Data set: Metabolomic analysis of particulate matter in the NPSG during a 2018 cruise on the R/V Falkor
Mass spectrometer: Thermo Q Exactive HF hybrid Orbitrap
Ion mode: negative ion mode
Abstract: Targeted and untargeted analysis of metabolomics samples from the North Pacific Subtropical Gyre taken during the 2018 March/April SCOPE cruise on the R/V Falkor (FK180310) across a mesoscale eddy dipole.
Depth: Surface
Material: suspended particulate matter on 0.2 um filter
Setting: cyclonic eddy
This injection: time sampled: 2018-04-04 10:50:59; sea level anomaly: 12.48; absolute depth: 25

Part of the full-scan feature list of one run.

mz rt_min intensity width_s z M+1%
82.040 21.54 2.4e6 4 - -
123.055 21.54 2.4e6 4 - -
164.046 21.54 2.4e6 4 - -
113.035 21.54 2.3e6 5 - -
157.051 21.54 2.2e6 4 - -
152.046 21.54 2.2e6 4 - -
162.067 21.54 2.1e6 4 - -
111.055 21.54 2.0e6 4 - -
133.040 21.54 2.0e6 4 - -
159.067 21.54 1.9e6 4 - -
160.051 21.54 1.9e6 4 - -
166.062 21.54 1.9e6 4 - -
173.046 21.54 1.9e6 4 - -
67.029 21.54 1.9e6 4 - -
150.030 21.54 1.8e6 5 - -
140.046 21.54 1.8e6 5 - -
147.067 21.54 1.8e6 4 - -
161.046 21.54 1.7e6 4 - -
177.078 21.54 1.6e6 4 - -
187.062 21.54 1.6e6 4 - -
94.029 21.54 1.5e6 5 - -
189.078 21.54 1.5e6 4 - -
178.062 21.54 1.5e6 4 - -
138.066 21.54 1.4e6 4 - -
191.057 21.54 1.4e6 4 - -
179.057 21.54 1.4e6 4 - -
139.050 21.54 1.4e6 4 - -
171.067 21.54 1.3e6 4 - -
135.055 21.54 1.3e6 4 - -
135.030 21.54 1.3e6 5 - -
127.050 21.54 1.2e6 4 - -
158.035 21.54 1.1e6 4 - -
126.030 21.54 1.1e6 6 - -
144.056 21.54 1.0e6 6 - -
96.056 21.54 9.7e5 4 - -
172.062 21.54 9.6e5 4 - -
190.073 21.54 9.4e5 4 - -
216.089 21.54 9.2e5 4 - -
174.067 21.54 9.1e5 4 - -
201.078 21.54 9.1e5 4 - -
186.078 21.54 8.6e5 4 - -
84.019 21.54 8.5e5 5 - -
214.073 21.54 8.3e5 4 - -
104.024 21.54 7.8e5 4 - -
146.072 21.54 7.5e5 6 - -
200.058 21.54 7.0e5 4 - -
349.884 21.54 6.9e5 4 - -
68.013 21.55 1.3e7 5 - -
66.009 21.55 5.0e6 5 - -
98.024 21.55 3.9e6 5 - -
111.019 21.55 3.3e6 5 - -
108.019 21.55 2.8e6 5 - -
123.019 21.55 2.2e6 5 - -
94.004 21.55 1.4e6 6 - -
72.992 21.57 1.4e6 4 - -
